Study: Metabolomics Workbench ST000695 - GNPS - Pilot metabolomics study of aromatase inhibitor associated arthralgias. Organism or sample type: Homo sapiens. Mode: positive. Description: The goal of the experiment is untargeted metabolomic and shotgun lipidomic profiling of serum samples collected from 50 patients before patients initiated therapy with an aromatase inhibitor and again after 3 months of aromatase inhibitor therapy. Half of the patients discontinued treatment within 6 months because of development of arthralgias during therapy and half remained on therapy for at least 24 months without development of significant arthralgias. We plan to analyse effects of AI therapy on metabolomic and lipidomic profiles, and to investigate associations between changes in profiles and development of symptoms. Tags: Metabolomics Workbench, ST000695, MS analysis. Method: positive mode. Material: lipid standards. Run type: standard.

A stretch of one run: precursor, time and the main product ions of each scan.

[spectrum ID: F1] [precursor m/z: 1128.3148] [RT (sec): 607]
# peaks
- 1128.3147(1000)
- 1124.6832(9)
- 1111.2872(44)
- 1095.2578(6)
- 651.1479(8)
- 577.1257(15)
- 503.1073(49)
- 429.0889(143)
- 415.0381(12)
- 369.1230(13)
- 355.0702(125)
- 341.0177(21)
- 299.0614(7)
- 295.1034(18)
- 281.0511(39)
- 221.0841(32)
//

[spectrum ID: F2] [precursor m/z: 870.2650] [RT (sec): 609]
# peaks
- 870.2665(1000)
- 614.8979(21)
- 613.8913(240)
- 566.8064(35)
- 565.8065(466)
- 564.7996(42)
//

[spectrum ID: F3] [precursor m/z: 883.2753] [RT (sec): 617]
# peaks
- 883.2743(1000)
- 880.4563(18)
- 613.9071(15)
- 613.8804(22)
- 612.8835(56)
- 611.8776(96)
- 610.8694(98)
- 582.8472(10)
- 581.8520(16)
- 581.8309(25)
- 580.8337(111)
- 579.8220(220)
- 578.8179(192)
- 577.8151(14)
//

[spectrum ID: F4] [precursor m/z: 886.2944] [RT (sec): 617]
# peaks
- 886.2959(1000)
- 613.8915(242)
- 612.8851(21)
- 582.8412(43)
- 581.8362(509)
- 580.8293(48)
//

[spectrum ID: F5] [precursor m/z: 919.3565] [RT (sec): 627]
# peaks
- 919.3507(1000)
- 916.3922(45)
- 615.9023(179)
- 614.8930(995)
- 613.8893(800)
- 612.8870(124)
//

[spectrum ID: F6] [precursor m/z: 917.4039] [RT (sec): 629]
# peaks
- 914.3976(54)
- 614.8958(227)
- 613.8883(754)
- 612.8821(1000)
- 611.8777(304)
- 610.9012(48)
//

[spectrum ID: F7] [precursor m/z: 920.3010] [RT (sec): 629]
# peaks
- 616.8992(68)
- 615.8960(1000)
- 614.8932(970)
- 613.8900(515)
- 612.8817(47)
//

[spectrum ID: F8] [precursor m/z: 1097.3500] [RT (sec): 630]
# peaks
- 1097.3557(1000)
- 923.3101(27)
- 921.2858(26)
- 196.0398(125)
- 195.0355(562)
//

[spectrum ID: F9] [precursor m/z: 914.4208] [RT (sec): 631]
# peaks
- 613.8903(202)
- 612.8845(489)
- 611.8782(810)
- 610.8725(1000)
- 609.8657(923)
- 608.8590(101)
//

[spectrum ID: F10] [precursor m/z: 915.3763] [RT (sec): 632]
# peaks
- 614.8934(40)
- 613.8909(290)
- 612.8845(717)
- 611.8785(1000)
- 610.8719(970)
- 609.8667(121)
//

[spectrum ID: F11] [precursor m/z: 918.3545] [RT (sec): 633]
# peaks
- 918.3478(926)
- 614.8985(299)
- 613.8900(1000)
- 612.8857(300)
- 611.9018(41)
//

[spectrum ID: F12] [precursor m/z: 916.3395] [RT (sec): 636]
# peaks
- 916.3371(1000)
- 614.8919(26)
- 613.8907(221)
- 612.8852(536)
- 611.8785(589)
- 610.8723(61)
//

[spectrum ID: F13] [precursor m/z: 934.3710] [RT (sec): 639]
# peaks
- 934.3756(1000)
- 630.9195(39)
- 629.9182(419)
- 628.9136(34)
- 614.8940(23)
- 613.8901(205)
- 612.8862(17)
//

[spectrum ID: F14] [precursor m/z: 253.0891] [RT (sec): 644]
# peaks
- 253.0902(106)
- 195.0363(1000)
- 134.9789(56)
- 116.9682(673)
- 59.0630(443)
//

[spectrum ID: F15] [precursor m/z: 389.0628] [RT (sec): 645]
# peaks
- 389.0646(69)
- 371.0544(198)
- 195.0361(1000)
- 116.9682(250)
//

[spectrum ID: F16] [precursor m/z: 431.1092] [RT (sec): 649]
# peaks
- 431.1124(114)
- 237.0822(1000)
- 195.0355(667)
- 116.9674(139)
//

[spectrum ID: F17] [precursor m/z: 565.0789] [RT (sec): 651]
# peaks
- 565.0834(109)
- 371.0540(1000)
- 329.0081(132)
- 310.9955(40)
- 195.0358(216)
//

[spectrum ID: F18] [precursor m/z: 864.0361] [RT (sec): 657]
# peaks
- 845.8382(1000)
- 577.5269(165)
- 564.4858(490)
- 59.0622(106)
//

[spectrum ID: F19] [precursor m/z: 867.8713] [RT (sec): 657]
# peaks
- 865.0336(45)
- 582.1153(76)
- 580.5349(1000)
- 579.5312(820)
- 578.6792(41)
- 253.2528(46)
//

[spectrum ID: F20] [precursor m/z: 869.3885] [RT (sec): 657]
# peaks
- 582.5424(125)
- 581.5403(1000)
- 580.5368(852)
- 579.5322(225)
//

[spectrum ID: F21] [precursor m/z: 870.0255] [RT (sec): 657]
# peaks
- 582.5424(830)
- 581.5398(1000)
- 580.5372(590)
- 579.5324(125)
//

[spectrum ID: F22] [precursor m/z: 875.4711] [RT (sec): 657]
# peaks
- 604.5321(92)
- 585.3011(52)
- 582.5414(812)
- 581.5407(1000)
- 580.5365(733)
- 579.5378(149)
//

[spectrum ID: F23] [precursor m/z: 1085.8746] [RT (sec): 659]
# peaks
- 1085.8613(215)
- 871.7630(73)
- 237.0827(1000)
- 195.0361(119)
//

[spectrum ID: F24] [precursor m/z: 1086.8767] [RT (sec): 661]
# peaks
- 1086.8635(306)
- 872.7743(54)
- 238.0860(172)
- 237.0822(1000)
- 195.0357(123)
//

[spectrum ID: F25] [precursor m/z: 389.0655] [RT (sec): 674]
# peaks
- 389.0652(69)
- 371.0537(184)
- 195.0358(1000)
- 116.9678(250)
//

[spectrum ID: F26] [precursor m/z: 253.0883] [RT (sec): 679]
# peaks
- 253.0883(108)
- 195.0359(1000)
- 134.9778(54)
- 116.9682(680)
- 59.0628(450)
//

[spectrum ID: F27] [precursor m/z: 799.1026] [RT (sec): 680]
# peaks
- 799.1011(198)
- 605.0729(329)
- 587.0610(49)
- 411.0453(1000)
- 217.0175(459)
//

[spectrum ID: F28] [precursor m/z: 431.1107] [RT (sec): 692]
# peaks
- 431.1120(99)
- 237.0828(1000)
- 195.0358(624)
- 116.9678(123)
//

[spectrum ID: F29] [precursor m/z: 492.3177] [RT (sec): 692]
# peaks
- 475.2967(1000)
- 419.2344(454)
- 363.1724(685)
- 307.1095(316)
- 251.0476(166)
//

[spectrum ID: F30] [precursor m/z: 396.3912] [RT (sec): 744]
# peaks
- 379.3084(79)
- 379.2478(317)
- 379.2114(441)
- 378.1898(67)
- 351.2303(78)
- 343.2278(80)
- 325.2202(42)
- 261.1467(110)
- 249.0767(96)
- 149.0228(882)
- 113.1309(51)
- 101.0601(258)
- 71.0867(41)
- 59.0628(1000)
//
